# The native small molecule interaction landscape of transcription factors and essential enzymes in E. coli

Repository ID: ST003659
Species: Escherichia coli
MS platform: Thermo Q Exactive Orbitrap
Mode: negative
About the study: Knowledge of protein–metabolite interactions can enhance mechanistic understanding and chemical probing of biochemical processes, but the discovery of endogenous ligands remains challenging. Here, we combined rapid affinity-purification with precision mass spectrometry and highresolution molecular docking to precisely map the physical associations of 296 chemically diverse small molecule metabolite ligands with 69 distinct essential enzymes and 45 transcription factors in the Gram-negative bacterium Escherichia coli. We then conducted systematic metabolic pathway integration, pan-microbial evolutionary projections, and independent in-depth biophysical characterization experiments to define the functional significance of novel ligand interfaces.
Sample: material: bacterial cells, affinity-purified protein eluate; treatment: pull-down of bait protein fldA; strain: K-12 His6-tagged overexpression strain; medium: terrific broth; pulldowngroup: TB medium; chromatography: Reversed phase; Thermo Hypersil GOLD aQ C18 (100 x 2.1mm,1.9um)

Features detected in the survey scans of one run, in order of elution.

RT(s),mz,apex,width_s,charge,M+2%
156,231.175,1.1e4,17,-,-
156,186.121,1.1e4,15,-,-
157,168.019,1.2e4,23,-,-
157,179.107,1.1e4,12,-,-
157,178.079,1.0e4,15,-,-
157,160.948,9.6e3,12,-,-
157,282.875,9.5e3,14,-,-
158,150.063,1.6e4,50,-,-
158,193.107,1.3e4,42,-,-
158,132.065,1.1e4,14,-,-
159,236.173,1.2e4,9,-,-
159,1281.973,1.0e4,10,-,-
161,271.228,1.7e4,56,-,-
161,143.914,1.4e4,45,-,-
161,149.079,1.2e4,47,-,-
162,193.923,1.7e4,60,-,-
162,214.152,9.3e3,31,-,-
163,168.910,1.6e4,28,-,-
165,214.189,1.2e4,26,-,-
166,282.948,1.2e4,8,-,-
167,125.899,1.8e4,36,-,-
167,137.891,1.2e4,9,-,-
167,239.201,1.1e4,10,-,-
168,197.987,1.2e4,18,-,-
168,387.842,1.1e4,13,-,-
170,281.160,1.5e4,106,-,-
170,255.160,1.5e4,81,-,-
170,251.128,1.4e4,62,-,-
172,215.009,1.4e4,72,-,-
172,186.157,1.1e4,22,-,-
174,189.127,1.6e4,83,-,-
174,209.154,1.3e4,60,-,-
174,191.070,1.1e4,17,-,-
175,159.083,1.3e4,14,-,-
175,226.931,9.9e3,14,-,-
176,456.802,1.1e4,10,-,-
177,143.915,1.2e4,8,-,-
177,197.044,9.8e3,13,-,-
179,269.078,2.7e4,26,-,-
179,196.024,1.6e4,45,-,-
179,168.910,1.3e4,13,-,-
179,281.139,1.2e4,14,-,-
180,157.032,3.0e4,55,-,-
180,144.054,1.5e4,45,-,-
181,149.096,1.3e4,12,-,-
182,134.023,1.2e4,26,-,-
184,286.002,1.8e4,54,-,-
184,188.100,1.3e4,65,-,-
184,174.961,1.3e4,17,-,-
184,205.086,1.1e4,17,-,-
184,231.123,1.1e4,13,-,-
185,300.018,1.6e4,24,-,-
185,214.188,1.0e4,13,-,-
186,169.016,1.3e4,17,-,-
188,162.076,2.5e4,327,-,-
188,141.029,1.4e4,76,-,-
189,297.959,1.5e4,78,-,-
189,121.069,1.1e4,8,-,-
190,137.096,1.4e4,28,-,-
190,221.117,1.3e4,13,-,-
191,209.154,1.4e4,26,-,-
193,211.060,1.3e4,22,-,-
194,233.190,1.6e4,142,-,-
194,132.065,1.2e4,35,-,-
195,149.951,2.4e4,91,-,-
195,180.066,2.2e4,168,-,-
195,150.956,2.0e4,46,-,-
195,196.061,1.9e4,97,-,-
195,240.124,1.6e4,22,-,-
195,181.013,1.6e4,10,-,-
195,226.108,1.5e4,44,-,-
195,314.033,1.4e4,18,-,-
195,210.040,1.4e4,36,-,-
195,195.050,1.1e4,8,-,-
195,132.995,1.1e4,9,-,-
197,125.899,4.9e4,18,-,-
197,132.899,1.9e4,29,-,-
197,242.103,1.8e4,84,-,-
197,174.946,1.6e4,73,-,-
197,197.902,1.6e4,18,-,-
197,176.894,1.5e4,35,-,-
197,258.134,1.4e4,29,-,-
199,237.087,1.5e4,9,-,-
199,214.188,1.2e4,8,-,-
200,247.082,1.7e4,73,-,-
200,204.087,1.5e4,38,-,-
200,263.113,1.3e4,28,-,-
200,247.118,1.3e4,15,-,-
202,125.899,5.6e4,12,-,-
202,261.098,1.8e4,36,-,-
202,169.069,1.4e4,50,-,-
202,186.084,1.3e4,64,-,-
202,165.003,1.3e4,29,-,-
202,201.039,1.2e4,27,-,-
203,259.082,1.7e4,61,-,-
203,152.985,1.2e4,20,-,-
204,157.013,1.3e4,12,-,-
206,257.239,1.8e4,183,-,-
207,215.128,4.5e4,299,-,-
207,330.999,2.9e4,330,-,-
207,222.040,2.4e4,9,-,-
207,110.035,1.2e4,10,-,-
207,168.910,1.1e4,12,-,-
208,188.092,2.8e4,47,-,-
208,199.006,1.6e4,22,-,-
208,245.139,1.4e4,19,-,-
208,271.228,1.4e4,27,-,-
208,118.997,1.3e4,23,-,-
208,231.123,1.3e4,17,-,-
209,152.107,2.5e4,24,-,-
209,402.883,1.3e4,10,-,-
211,209.118,1.6e4,169,-,-
211,207.102,1.6e4,10,-,-
211,1381.969,1.5e4,6,-,-
211,117.044,1.3e4,41,-,-
211,161.063,1.2e4,41,-,-
211,186.157,1.2e4,10,-,-
212,297.134,1.4e4,20,-,-
213,127.094,1.7e4,9,-,-
213,127.002,1.5e4,67,-,-
214,309.170,1.3e4,12,-,-
216,455.097,4.9e4,6,-,-
216,256.082,3.0e4,15,-,-
216,133.065,1.5e4,108,-,-
217,118.903,2.2e4,37,-,-
217,189.127,1.5e4,20,-,-
217,192.066,1.3e4,29,-,-
218,116.906,2.3e4,33,-,-
218,261.098,1.4e4,27,-,-
220,291.145,5.8e4,22,-,-
220,319.139,2.0e4,28,-,-
221,293.124,3.0e4,18,-,-
221,270.135,1.9e4,9,-,-
222,328.049,2.1e4,9,-,-
222,285.098,1.5e4,9,-,-
222,181.013,1.4e4,14,-,-
223,125.899,7.8e4,27,-,-
223,215.009,1.5e4,29,-,-
223,162.981,1.3e4,15,-,-
225,317.124,1.8e4,56,-,-
226,167.034,5.1e4,19,-,-
226,307.139,2.4e4,52,-,-
226,363.166,1.7e4,19,-,-
226,330.308,1.5e4,10,-,-
226,191.070,1.2e4,12,-,-
227,226.994,4.3e4,8,-,-
227,239.067,2.9e4,9,-,-
227,275.150,2.2e4,96,-,-
227,210.040,1.7e4,31,-,-
227,171.846,1.4e4,17,-,-
227,195.050,1.4e4,26,-,-
227,169.069,1.2e4,13,-,-
229,1381.967,1.5e4,12,-,-
229,255.160,1.4e4,12,-,-
230,334.150,4.3e4,9,-,-
230,152.985,1.6e4,40,-,-
230,195.029,1.5e4,19,-,-
230,249.097,1.2e4,23,-,-
231,171.011,2.0e4,17,-,-
231,341.288,1.8e4,159,-,-
231,293.175,1.6e4,8,-,-
231,271.228,1.5e4,15,-,-
231,167.107,1.4e4,151,-,-
232,151.042,2.4e4,8,-,-
232,305.124,2.1e4,49,-,-
232,132.065,1.6e4,14,-,-
235,250.144,1.4e4,12,-,-
235,166.086,1.3e4,10,-,-
236,133.065,1.5e4,36,-,-
236,204.087,1.4e4,14,-,-
238,137.096,1.7e4,55,-,-
238,211.170,1.5e4,40,-,-
239,351.166,3.4e4,22,-,-
239,168.102,2.3e4,216,-,-
239,152.107,1.9e4,5,-,-
239,235.097,1.8e4,6,-,-
239,221.066,1.4e4,12,-,-
239,117.045,1.3e4,12,-,-
239,221.117,1.2e4,9,-,-
240,325.165,3.4e4,6,-,-
241,125.899,7.0e4,14,-,-
241,202.108,3.3e4,27,-,-
241,210.113,3.3e4,29,-,-
241,281.160,1.4e4,29,-,-
243,212.092,1.7e4,81,-,-
243,1381.968,1.3e4,18,-,-
243,330.308,1.2e4,8,-,-
245,144.044,5.8e4,42,-,-
245,166.123,3.0e4,22,-,-
246,253.082,1.1e5,8,-,-
246,349.186,2.9e4,19,-,-
248,309.170,5.4e4,9,-,-
248,214.144,3.0e4,6,-,-
248,287.150,2.0e4,22,-,-
248,127.002,1.7e4,52,-,-
248,250.072,1.5e4,9,-,-
248,186.084,1.3e4,9,-,-
248,247.170,1.3e4,5,-,-
248,261.098,1.2e4,6,-,-
249,116.938,2.1e4,104,-,-
249,201.149,1.2e4,12,-,-
250,405.212,2.3e4,61,-,-
250,355.340,1.2e4,23,-,-
252,134.972,1.5e4,43,-,-
252,194.081,1.2e4,8,-,-
253,127.014,2.0e4,164,-,-
253,170.035,1.9e4,100,-,-
253,189.127,1.7e4,43,-,-
253,117.044,1.4e4,18,-,-
253,179.091,1.4e4,9,-,-
253,180.102,1.3e4,10,-,-
254,188.100,1.6e4,36,-,-
254,162.981,1.3e4,13,-,-
255,125.899,7.3e4,9,-,-
255,311.186,5.6e4,6,-,-
255,393.213,5.3e4,15,-,-
259,194.045,8.6e4,9,-,-
259,130.991,1.5e4,15,-,-
259,210.040,1.4e4,22,-,-
259,215.009,1.3e4,9,-,-
261,313.165,1.8e4,14,-,-
261,171.846,1.8e4,26,-,-
261,193.050,1.5e4,46,-,-
261,350.839,1.5e4,12,-,-
261,612.795,1.4e4,11,-,-
261,176.894,1.4e4,20,-,-
262,194.988,2.3e4,41,-,-
262,226.006,2.2e4,110,-,-
262,299.113,1.8e4,122,-,-
262,305.124,1.5e4,34,-,-
262,169.069,1.5e4,22,-,-
263,409.207,1.9e4,34,-,-
263,109.028,1.6e4,165,-,-
263,343.139,1.6e4,13,-,-
263,245.139,1.5e4,20,-,-
263,250.144,1.3e4,20,-,-
263,136.961,1.3e4,10,-,-
264,187.115,1.9e4,177,-,-
264,114.935,1.8e4,119,-,-
264,109.039,1.7e4,151,-,-
264,269.175,1.2e4,10,-,-
266,330.308,1.5e4,11,-,-
267,198.936,1.6e4,11,-,-
268,198.113,1.1e5,10,-,-
268,154.122,2.7e4,8,-,-
269,125.899,8.4e4,19,-,-
269,150.956,1.6e4,27,-,-
269,201.039,1.4e4,28,-,-
269,278.132,1.3e4,20,-,-
271,235.072,4.7e4,6,-,-
271,391.197,2.8e4,105,-,-
271,227.004,2.0e4,64,-,-
271,407.228,1.6e4,17,-,-
271,181.013,1.4e4,17,-,-
272,146.986,7.1e4,19,-,-
272,194.939,4.7e4,216,-,-
272,214.832,3.6e4,101,-,-
272,463.254,1.7e4,17,-,-
272,174.961,1.4e4,5,-,-
273,233.924,2.3e4,111,-,-
273,210.983,2.3e4,15,-,-
273,451.254,2.2e4,23,-,-
273,158.992,2.0e4,61,-,-
273,143.914,1.8e4,124,-,-
273,290.893,1.7e4,8,-,-
273,216.829,1.6e4,34,-,-
273,233.066,1.4e4,10,-,-
273,293.124,1.4e4,12,-,-
273,219.050,1.4e4,8,-,-
275,212.834,3.4e4,103,-,-
276,121.031,3.4e4,105,-,-
276,327.145,1.6e4,36,-,-
276,116.961,1.5e4,9,-,-
276,169.069,1.4e4,17,-,-
278,226.071,5.3e4,11,-,-
278,279.087,2.8e4,6,-,-
278,271.155,1.6e4,46,-,-
280,228.160,1.3e5,6,-,-
280,207.138,6.5e4,22,-,-
280,267.123,4.8e4,72,-,-
280,257.175,2.0e4,10,-,-
280,390.831,1.8e4,146,-,-
281,125.899,7.2e4,19,-,-
281,269.077,2.3e4,70,-,-
281,157.013,1.6e4,17,-,-
281,350.838,1.3e4,8,-,-
282,226.108,1.7e4,26,-,-
283,165.058,1.2e5,8,-,-
283,149.096,1.5e4,10,-,-
283,127.014,1.5e4,18,-,-
283,118.941,1.4e4,50,-,-
283,247.170,1.4e4,23,-,-
285,209.154,1.6e4,13,-,-
285,214.942,1.4e4,23,-,-
285,178.071,1.3e4,13,-,-
286,109.039,1.8e4,34,-,-
287,182.008,3.8e4,13,-,-
287,209.118,1.8e4,48,-,-
287,198.936,1.4e4,15,-,-
289,167.107,1.7e4,5,-,-
290,186.981,1.9e4,13,-,-
291,357.191,1.5e4,19,-,-
291,133.065,1.3e4,29,-,-
292,221.066,1.5e4,17,-,-
294,223.097,1.6e4,86,-,-
294,281.160,1.4e4,27,-,-
294,285.170,1.3e4,13,-,-
295,234.932,2.0e4,135,-,-
295,317.124,1.6e4,26,-,-
296,189.127,1.6e4,18,-,-
298,201.149,2.1e4,45,-,-
298,137.096,1.4e4,33,-,-
299,331.176,2.5e4,93,-,-
299,309.101,2.1e4,5,-,-
299,215.009,1.4e4,9,-,-
299,210.113,1.4e4,18,-,-
300,139.050,1.8e4,33,-,-
300,150.063,1.6e4,73,-,-
300,219.050,1.4e4,8,-,-
301,390.831,1.6e4,9,-,-
303,125.899,7.9e4,11,-,-
303,216.830,1.5e4,19,-,-
303,311.150,1.5e4,32,-,-
303,205.034,1.5e4,22,-,-
303,269.176,1.4e4,10,-,-
305,174.949,1.9e4,23,-,-
305,355.176,1.5e4,14,-,-
305,209.154,1.5e4,10,-,-
305,149.096,1.4e4,23,-,-
306,155.030,3.5e4,9,-,-
306,271.191,2.3e4,8,-,-
306,330.308,1.5e4,33,-,-
306,157.068,1.3e4,14,-,-
308,389.181,1.8e4,22,-,-
308,249.097,1.7e4,67,-,-
308,230.945,1.5e4,50,-,-
308,257.066,1.4e4,15,-,-
308,174.048,1.4e4,6,-,-
309,174.954,7.9e4,204,-,-
309,154.964,1.6e4,33,-,-
309,144.054,1.5e4,8,-,-
310,256.155,2.5e4,5,-,-
310,302.984,2.1e4,155,-,-
310,305.124,1.6e4,23,-,-
310,204.087,1.6e4,19,-,-
310,259.154,1.5e4,22,-,-
312,207.102,1.5e4,121,-,-
312,225.185,1.4e4,14,-,-
313,131.053,2.0e4,268,-,-
313,210.931,1.9e4,13,-,-
313,269.077,1.7e4,27,-,-
313,157.013,1.7e4,36,-,-
313,343.176,1.7e4,33,-,-
313,196.024,1.4e4,8,-,-
314,125.899,7.6e4,17,-,-
314,176.935,3.3e4,25,-,-
314,315.181,2.5e4,75,-,-
314,166.992,2.5e4,6,-,-
314,327.145,1.8e4,43,-,-
314,127.013,1.7e4,29,-,-
314,233.066,1.4e4,17,-,-
314,197.987,1.4e4,5,-,-
315,196.894,4.5e4,10,-,-
315,234.157,2.6e4,284,-,-
315,247.170,1.4e4,10,-,-
317,350.860,9.1e4,30,1,-
317,401.327,2.6e4,299,-,-
317,325.165,1.8e4,41,-,-
318,180.841,4.0e4,24,-,-
318,214.858,3.9e4,25,-,-
318,294.830,3.4e4,16,-,-
318,166.983,2.7e4,184,-,-
318,368.870,2.2e4,29,-,-
318,163.078,1.5e4,11,-,-
318,226.108,1.5e4,25,-,-
319,217.853,9.2e4,19,-,-
319,172.105,2.4e4,270,-,-
319,218.851,2.3e4,15,-,-
319,236.886,2.0e4,8,-,-
319,275.150,1.9e4,37,-,-
319,285.170,1.8e4,18,-,-
319,281.160,1.7e4,9,-,-
319,233.190,1.6e4,28,-,-
319,109.028,1.5e4,11,-,-
320,256.846,5.3e4,20,-,-
320,174.946,1.7e4,10,-,-
322,240.087,5.3e4,19,-,-
322,204.945,3.4e4,5,-,-
322,257.239,1.6e4,15,-,-
322,337.796,1.4e4,11,-,-
323,338.795,2.7e4,14,-,-
323,340.794,2.5e4,16,-,-
323,299.186,2.3e4,8,-,-
323,314.033,1.9e4,15,-,-
323,307.139,1.6e4,24,-,-
324,119.052,1.2e5,41,-,-
324,158.089,2.4e4,298,-,-
324,371.170,1.3e4,10,-,-
326,144.102,2.2e4,10,-,-
326,162.048,1.9e4,228,-,-
